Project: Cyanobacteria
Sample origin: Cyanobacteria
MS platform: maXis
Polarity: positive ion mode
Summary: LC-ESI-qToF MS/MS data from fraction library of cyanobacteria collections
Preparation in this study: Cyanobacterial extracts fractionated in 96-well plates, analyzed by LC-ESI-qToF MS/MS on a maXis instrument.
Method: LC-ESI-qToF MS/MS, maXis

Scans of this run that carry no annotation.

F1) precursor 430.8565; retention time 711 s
90.977 7
150.030 7
158.965 25
226.951 100
227.020 7
228.957 6
268.199 7
272.238 7
287.070 6
320.873 7
332.169 7
355.363 6
429.265 6
429.317 27

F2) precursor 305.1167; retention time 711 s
303.106 31
303.138 100
303.192 34

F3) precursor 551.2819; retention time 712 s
107.964 52
158.967 50
227.128 62
254.288 59
282.317 59
283.344 57
312.932 50
357.169 54
364.171 55
481.209 73
481.260 77
481.267 100
534.472 54
548.468 54

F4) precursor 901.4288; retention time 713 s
226.949 77
362.923 36
430.915 26
520.237 36
531.231 48
559.229 27
591.253 95
770.851 33
823.513 64
851.508 65
852.507 49
883.531 100
884.540 61
899.601 34

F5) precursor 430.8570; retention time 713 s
124.912 7
144.101 9
149.022 7
158.960 9
209.037 7
226.950 100
305.162 7
345.229 7
362.924 8
428.241 8
428.363 7
429.237 11
429.264 16
429.317 17

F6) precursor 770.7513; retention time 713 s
193.127 13
226.948 100
227.951 14
294.938 29
295.942 18
362.922 44
401.253 14
430.910 37
498.899 41
566.886 23
634.865 41
702.849 13
767.518 56
768.517 40

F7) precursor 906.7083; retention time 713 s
226.951 54
362.923 46
494.559 32
498.898 21
591.258 50
592.266 24
634.870 23
661.308 21
770.840 21
884.534 28
885.542 26
902.544 35
903.554 100
904.556 67

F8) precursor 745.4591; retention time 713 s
82.903 50
200.951 48
226.951 77
265.959 65
337.129 53
368.820 58
401.955 50
520.560 50
586.551 50
605.901 64
610.823 55
742.528 100
743.427 70
743.550 53

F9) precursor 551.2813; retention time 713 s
130.159 40
155.067 34
171.064 42
188.067 36
197.968 45
226.249 33
227.253 33
282.318 39
371.101 36
481.258 95
482.267 100
483.277 34
518.320 35
549.487 43

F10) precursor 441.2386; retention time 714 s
138.141 24
175.038 23
214.120 21
259.115 19
275.109 21
283.177 21
307.975 26
312.243 23
315.147 17
325.208 18
371.159 18
438.236 100
438.279 24
438.505 36

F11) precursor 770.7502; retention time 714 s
158.962 41
226.950 100
362.922 13
386.926 13
430.913 46
498.906 34
543.269 16
566.889 36
567.902 14
634.866 14
655.404 18
702.867 12
767.517 17
768.734 13

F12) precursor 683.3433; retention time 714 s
151.136 43
158.957 45
167.006 52
226.951 100
251.129 56
265.969 46
308.968 49
362.917 43
364.931 43
405.231 50
613.342 59
614.344 67
649.902 42
664.449 45

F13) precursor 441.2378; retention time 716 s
107.965 30
121.062 24
184.900 39
204.956 26
243.079 28
305.112 25
337.149 25
373.065 37
374.149 30
419.245 24
438.238 100
438.498 58
439.500 30

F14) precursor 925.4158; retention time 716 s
226.950 18
294.954 9
362.932 9
382.178 9
465.210 8
494.565 51
495.568 21
523.607 9
565.227 8
787.858 12
922.024 9
923.533 100
923.651 10
923.715 9

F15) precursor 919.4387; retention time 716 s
158.965 39
226.952 100
354.138 69
362.920 43
465.229 43
483.303 55
494.565 43
504.259 63
522.596 62
536.240 52
857.813 41
915.724 46
916.672 52
917.566 43

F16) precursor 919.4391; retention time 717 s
129.989 56
226.953 100
243.935 50
294.943 46
354.142 54
356.158 45
362.928 72
430.922 87
494.564 48
496.572 55
503.247 72
891.500 52
916.597 62
917.568 56

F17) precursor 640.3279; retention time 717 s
158.963 54
226.950 56
265.961 71
283.262 92
300.972 71
300.996 65
315.174 54
401.937 51
447.931 53
473.206 51
555.334 66
569.318 58
570.316 100
638.639 67

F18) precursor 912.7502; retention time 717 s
226.950 18
265.964 14
360.191 10
362.931 24
427.880 9
430.919 18
494.567 100
495.566 31
522.606 18
539.199 11
634.241 12
845.653 11
910.558 13
910.663 13

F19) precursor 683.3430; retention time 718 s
125.095 70
143.098 73
189.018 95
205.089 62
243.115 62
249.123 62
358.282 68
375.246 63
419.215 71
494.564 70
613.337 68
614.349 100
650.453 78
681.411 89

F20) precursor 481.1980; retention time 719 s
209.037 20
305.984 19
315.160 21
316.174 19
337.147 24
371.175 19
417.168 26
435.191 23
441.293 100
441.381 43
442.293 46
478.791 24
479.242 38
479.300 25

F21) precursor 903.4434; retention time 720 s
226.949 23
362.922 14
460.223 21
519.236 27
520.243 32
575.258 15
591.254 20
606.279 43
607.286 28
823.506 19
883.530 27
884.538 23
885.539 23
901.546 100

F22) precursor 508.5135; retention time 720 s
187.062 41
252.264 44
264.265 50
301.980 44
302.285 54
374.136 37
437.245 36
438.233 88
441.289 100
442.301 39
449.241 39
462.910 43
505.460 47
506.328 60

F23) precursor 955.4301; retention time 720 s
226.950 60
430.910 31
522.593 91
537.225 35
541.223 40
571.217 100
572.233 74
573.246 37
627.259 30
645.268 48
658.268 42
687.275 49
890.605 33
937.545 30

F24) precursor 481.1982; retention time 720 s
158.967 36
226.945 53
254.294 29
256.963 35
265.151 37
282.283 33
408.207 43
433.731 28
435.241 30
439.331 30
441.297 100
442.296 44
471.822 33
479.245 30

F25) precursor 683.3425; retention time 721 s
125.117 39
184.975 41
226.946 67
262.111 43
341.145 39
362.927 65
391.187 41
447.972 42
522.608 39
550.435 39
613.335 100
667.199 41
681.425 61
681.500 53

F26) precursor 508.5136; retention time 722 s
236.238 47
236.895 35
264.267 72
271.326 32
282.273 38
304.965 31
437.234 66
439.246 41
467.386 37
476.285 33
492.480 100
493.469 38
505.340 53
506.561 33

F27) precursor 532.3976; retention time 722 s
130.152 16
226.949 100
227.962 18
253.090 17
284.294 32
305.156 18
318.795 16
362.919 19
417.254 16
419.937 16
430.910 16
529.415 16
529.823 16
532.399 28

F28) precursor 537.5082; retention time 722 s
129.984 29
130.989 24
197.972 19
215.102 19
226.954 32
254.279 19
265.960 30
270.321 19
337.839 21
401.931 23
402.944 20
534.481 24
535.321 100
535.472 47

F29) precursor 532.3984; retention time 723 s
151.055 40
158.967 40
226.949 100
228.958 41
243.941 36
264.263 48
284.297 39
315.224 36
363.151 36
382.310 37
409.178 35
453.786 34
529.320 80
529.822 85

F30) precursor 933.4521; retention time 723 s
226.950 79
494.561 56
504.254 37
518.225 45
521.255 37
545.250 39
565.238 53
577.275 54
594.274 55
605.269 48
608.258 37
636.292 69
666.285 33
931.587 100

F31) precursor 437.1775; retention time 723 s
141.018 61
149.028 75
166.087 70
221.158 59
243.948 69
254.873 61
300.964 70
301.175 100
307.256 59
320.888 65
381.330 66
435.216 73
435.255 66
435.292 72

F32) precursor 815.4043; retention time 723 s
134.095 48
150.130 100
158.959 79
261.188 49
262.083 49
362.919 64
404.229 51
430.904 59
515.897 55
557.367 48
610.925 72
617.018 55
801.551 52
813.536 62

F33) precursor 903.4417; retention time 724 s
158.967 31
226.950 84
362.923 31
430.911 27
460.225 31
493.255 23
519.236 45
520.242 100
521.251 38
548.270 34
606.280 62
607.289 42
635.280 26
901.547 53

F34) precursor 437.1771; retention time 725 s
186.128 68
233.077 53
236.981 58
300.959 61
301.069 51
301.179 100
303.120 58
303.196 54
333.211 64
349.179 53
371.169 66
434.286 51
434.338 70
435.248 54

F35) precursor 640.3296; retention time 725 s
215.055 46
226.948 57
255.235 42
277.182 48
283.256 66
284.266 44
285.277 72
375.220 43
518.468 44
521.570 41
553.295 56
574.519 100
575.516 57
611.442 45

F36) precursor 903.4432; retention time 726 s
226.949 73
362.926 38
430.912 41
460.222 40
519.240 89
520.247 100
521.249 38
548.273 50
593.265 35
606.283 100
607.289 41
770.852 45
900.605 43
901.545 69

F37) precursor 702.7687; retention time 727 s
150.125 12
158.963 45
226.951 84
265.958 13
294.941 11
362.928 36
430.915 100
431.917 11
498.897 21
566.886 28
567.899 18
634.869 13
699.044 11
699.397 15

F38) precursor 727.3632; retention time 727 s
51.999 33
158.964 42
175.953 33
226.948 50
296.996 46
349.183 35
430.914 36
649.426 41
655.530 34
657.370 60
685.428 100
686.427 57
694.955 34
725.601 59

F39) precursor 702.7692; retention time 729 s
129.986 13
158.963 75
226.951 85
294.941 22
362.924 35
363.933 11
430.914 100
498.902 25
502.514 12
566.889 21
619.409 12
659.612 11
699.434 12
700.521 13

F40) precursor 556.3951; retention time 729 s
109.097 65
128.140 64
162.941 61
226.949 79
243.122 67
251.167 59
252.262 90
265.960 98
283.318 64
486.910 64
522.322 72
553.371 100
553.609 77
554.869 79

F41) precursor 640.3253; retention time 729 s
108.082 100
135.118 59
158.968 58
199.102 56
225.001 56
265.967 52
311.293 68
364.218 58
375.182 50
469.899 56
553.285 55
569.314 50
597.433 50
638.669 99

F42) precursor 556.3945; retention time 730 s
226.950 70
256.295 42
265.977 35
281.936 41
308.325 35
388.176 38
430.899 39
553.379 100
553.617 65
553.841 38
554.324 40
554.368 90
554.611 40
556.394 46

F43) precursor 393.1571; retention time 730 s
90.977 34
149.028 33
158.962 36
164.078 33
195.091 36
226.948 100
254.981 38
305.150 30
390.174 49
390.217 33
391.196 60
391.267 38

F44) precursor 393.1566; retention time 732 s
96.854 45
129.991 34
145.038 36
158.962 100
226.951 59
272.243 32
277.136 36
335.216 36
351.153 30
367.956 32
391.189 76

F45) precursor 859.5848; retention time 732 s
150.128 33
158.962 43
181.047 35
226.954 50
441.298 51
456.845 29
463.282 32
617.499 32
646.504 33
757.595 100
758.598 42
841.701 35
857.522 31
857.689 32

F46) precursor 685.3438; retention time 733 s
150.132 8
243.940 7
265.022 8
265.213 7
287.172 7
313.168 8
407.200 7
417.918 7
442.801 7
597.315 7
614.341 10
620.409 7
650.907 7
683.434 100

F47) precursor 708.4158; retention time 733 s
226.951 14
439.199 30
495.266 100
496.273 26
551.330 45
552.328 33
607.398 23
608.401 13
663.451 75
664.457 26
665.457 16
705.136 11
705.536 12
706.135 15

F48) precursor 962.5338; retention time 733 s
151.117 37
226.950 67
244.962 35
260.947 37
270.990 37
284.954 40
301.124 50
311.285 46
362.927 52
382.177 100
383.186 46
436.917 36
494.562 77
960.752 37

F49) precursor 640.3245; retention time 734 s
108.079 55
198.995 65
265.963 61
268.963 57
281.175 59
282.314 57
371.157 56
420.203 69
530.832 62
531.290 61
542.836 82
553.279 100
591.310 80
638.668 77

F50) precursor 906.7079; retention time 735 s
226.950 56
245.097 19
362.924 17
430.909 13
498.899 17
520.267 17
607.291 13
634.872 25
702.855 20
770.849 15
902.546 41
903.553 100
903.749 14
904.565 26

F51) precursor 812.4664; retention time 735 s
135.106 5
150.127 100
151.131 14
158.962 3
226.952 4
535.260 4
610.896 2
810.552 3

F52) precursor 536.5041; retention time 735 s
123.089 23
129.987 38
226.947 36
227.197 25
254.289 23
265.962 100
266.290 25
267.968 22
284.293 74
286.296 23
482.522 31
517.286 23
534.344 28
534.607 27

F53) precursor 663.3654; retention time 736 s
327.075 10
362.925 12
383.138 14
430.913 8
439.199 49
440.200 13
495.264 100
496.269 28
497.271 10
551.327 14
607.394 16
608.392 13
661.386 9
661.506 9

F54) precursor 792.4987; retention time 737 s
130.158 100
136.111 50
226.951 21
265.961 17
314.970 13
371.176 12
463.273 25
466.327 13
466.805 10
685.434 14
686.451 11
727.453 11
728.462 11
789.880 11

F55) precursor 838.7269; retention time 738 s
173.078 100
174.082 19
175.126 11
176.143 13
226.949 81
294.942 11
362.924 10
430.917 21
566.885 19
567.890 11
685.423 14
702.860 18
703.870 10
772.490 11

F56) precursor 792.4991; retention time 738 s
106.067 10
121.091 9
130.032 9
130.158 100
131.166 10
135.868 10
136.110 58
463.280 35
464.272 10
469.920 10
506.719 9
686.434 10
727.453 20
790.601 13

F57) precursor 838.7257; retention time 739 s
158.960 9
173.077 100
174.078 15
174.127 9
175.124 12
226.951 52
227.960 9
362.923 13
430.911 18
566.884 13
634.874 10
685.428 10
702.864 22
771.481 10

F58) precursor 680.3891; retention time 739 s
226.945 7
261.237 5
439.204 29
440.202 7
495.264 72
496.269 21
551.327 38
552.331 13
553.327 7
607.392 14
608.386 8
663.453 100
664.454 48
665.459 10

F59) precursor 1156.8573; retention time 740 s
226.950 11
294.946 6
354.929 6
375.305 6
430.918 9
491.401 5
494.565 100
495.567 63
496.574 10
591.248 7
641.344 5
673.926 5
719.874 5
810.733 5

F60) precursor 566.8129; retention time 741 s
90.977 12
150.104 10
158.965 38
226.951 100
290.229 8
294.937 23
327.163 9
362.926 58
430.911 56
501.240 13
507.343 11
522.563 9
527.414 9
550.583 9

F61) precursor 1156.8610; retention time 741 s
226.950 11
298.975 7
301.184 8
362.925 8
447.902 11
492.918 8
494.566 100
495.574 43
496.563 10
498.167 7
685.453 7
789.824 6
838.553 7
1153.809 7

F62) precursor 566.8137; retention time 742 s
158.963 43
226.950 100
231.064 11
282.313 20
294.935 29
310.348 17
312.964 13
362.925 70
430.913 33
431.926 18
437.799 15
498.902 11
530.310 11
565.294 11

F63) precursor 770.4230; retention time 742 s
108.080 71
109.083 11
158.964 16
226.949 100
362.922 28
430.914 18
441.262 11
442.269 14
498.895 16
566.885 11
634.873 23
636.897 14
702.604 16
702.857 32

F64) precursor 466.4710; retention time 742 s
129.985 32
149.023 28
155.073 28
158.967 43
172.113 29
315.900 30
341.118 31
375.185 28
427.766 30
462.668 30
463.294 69
463.774 100
464.303 56
464.489 28

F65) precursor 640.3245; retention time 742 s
108.078 49
158.965 56
178.996 59
226.953 49
228.964 54
283.263 74
334.771 49
339.198 49
462.180 67
470.935 52
494.292 49
570.323 52
637.526 49
638.679 100

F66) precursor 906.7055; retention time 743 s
158.962 34
226.949 100
247.114 18
362.922 30
430.907 28
494.557 18
504.239 15
566.883 19
636.872 21
770.848 22
902.547 23
903.558 54
903.611 20
904.568 38

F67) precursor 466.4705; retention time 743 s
108.074 29
158.962 30
214.131 29
226.947 52
242.284 29
265.957 100
311.128 33
349.174 28
401.936 26
419.309 26
463.286 45
463.775 74
464.282 52
464.774 30

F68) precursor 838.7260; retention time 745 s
158.961 17
173.076 17
174.077 11
226.950 100
227.955 16
362.929 41
430.916 28
466.335 11
566.886 40
634.885 24
702.858 19
770.859 15
771.862 10
773.483 10

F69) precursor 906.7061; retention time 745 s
158.962 19
226.951 100
294.942 17
362.921 36
430.911 16
460.235 18
494.564 16
566.883 37
634.870 30
702.856 22
770.847 16
902.538 17
903.562 45
904.558 23

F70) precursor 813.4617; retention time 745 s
150.126 100
151.130 20
226.952 25
430.918 18
534.256 36
535.269 44
536.065 13
536.274 43
537.916 16
542.933 14
566.884 13
609.813 13
684.914 12
796.526 24

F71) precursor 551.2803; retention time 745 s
156.177 23
215.090 29
243.941 24
254.285 27
256.262 25
265.962 24
268.299 24
282.312 24
481.259 100
506.392 22
520.594 32
548.504 26
548.574 25
549.496 23

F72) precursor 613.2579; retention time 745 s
158.969 39
226.948 100
227.200 38
255.221 67
268.307 38
283.265 39
327.209 43
355.085 44
407.099 39
419.762 39
609.407 52
610.657 68
611.309 63
611.381 93

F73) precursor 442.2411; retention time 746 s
135.007 53
158.959 53
243.118 61
286.319 73
304.969 55
311.280 59
315.104 62
371.157 72
372.161 64
399.181 53
405.154 54
438.236 100
439.237 58
440.471 62

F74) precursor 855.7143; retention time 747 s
158.966 37
226.952 40
265.961 35
419.221 26
441.307 33
466.529 23
487.482 23
501.361 36
551.516 22
583.876 38
755.590 23
757.596 100
758.597 65
759.593 31

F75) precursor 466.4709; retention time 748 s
158.966 28
196.869 27
226.949 43
242.283 23
243.294 23
265.961 45
332.977 24
430.917 25
451.318 27
463.175 27
463.286 52
463.786 100
464.306 38
464.778 26

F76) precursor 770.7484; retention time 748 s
158.965 33
226.952 100
336.183 11
362.925 34
430.914 44
494.567 11
498.903 42
499.921 26
546.503 10
566.889 32
634.882 37
635.878 16
702.859 28
767.716 18

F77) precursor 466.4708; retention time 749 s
90.982 23
129.987 21
158.964 23
226.953 52
227.950 36
265.960 41
270.313 33
422.181 23
463.283 48
463.779 100
463.818 25
464.294 90
464.514 26
464.784 43

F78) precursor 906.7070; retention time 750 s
226.918 100
294.898 21
362.878 59
430.857 54
494.499 25
495.501 18
498.828 19
634.784 27
702.767 40
770.744 63
838.719 28
903.443 33
904.469 24
906.703 31

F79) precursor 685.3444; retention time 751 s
158.941 9
226.921 34
227.920 10
228.921 9
260.074 9
283.230 9
298.886 10
354.850 11
362.877 15
541.152 9
601.191 9
680.810 11
683.338 91
685.348 100

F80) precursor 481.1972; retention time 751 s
149.008 7
158.949 6
243.909 14
254.250 6
255.268 7
274.885 6
277.875 8
329.080 7
413.130 9
424.276 7
441.235 13
442.246 7
443.245 6
481.198 100

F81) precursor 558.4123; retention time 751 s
122.082 12
158.939 15
216.907 10
244.914 13
283.267 9
308.266 11
314.226 9
377.096 10
381.023 9
420.838 9
513.694 10
516.240 9
556.257 9
558.411 100

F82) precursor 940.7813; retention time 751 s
158.940 31
226.918 48
265.923 19
352.849 11
362.878 11
430.860 16
431.854 14
494.491 17
504.192 17
522.524 100
523.525 59
524.534 30
605.829 13
695.187 11
